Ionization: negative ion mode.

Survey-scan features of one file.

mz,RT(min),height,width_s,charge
263.868,17.92,4.1e1,10,-
568.723,17.92,3.4e1,4,-
122.972,17.92,2.6e1,10,-
570.713,17.94,6.6e1,9,-
218.871,17.94,4.8e1,6,-
525.703,17.94,3.8e1,8,-
173.875,17.94,3.5e1,14,-
685.629,17.94,3.0e1,7,-
352.856,17.96,1.4e2,11,-
146.939,17.96,1.1e2,15,-
307.858,17.96,1.0e2,11,-
190.929,17.96,9.8e1,11,-
102.950,17.96,9.4e1,14,-
420.792,17.96,5.3e1,12,-
455.790,17.96,3.4e1,7,-
539.719,17.96,3.3e1,13,-
790.573,17.96,3.0e1,14,-
174.879,17.96,2.7e1,13,-
336.859,17.97,5.0e1,10,-
469.782,17.97,4.7e1,10,-
453.780,17.97,3.6e1,9,-
146.896,17.99,4.6e1,10,-
379.768,17.99,3.6e1,7,-
759.556,17.99,3.1e1,7,-
673.621,17.99,3.0e1,8,-
656.667,17.99,2.6e1,9,-
629.646,17.99,2.5e1,10,-
531.687,17.99,2.5e1,10,-
190.883,18.01,3.3e1,23,-
335.770,18.03,3.0e1,8,-
395.775,18.06,2.8e1,5,-
216.831,18.08,2.7e1,22,-
158.896,18.09,5.5e1,11,-
308.788,18.09,5.5e1,34,-
363.719,18.09,3.9e1,15,-
362.721,18.09,3.7e1,8,-
521.623,18.09,3.5e1,7,-
142.896,18.09,2.7e1,20,-
214.826,18.09,2.5e1,15,-
304.786,18.11,6.4e1,16,-
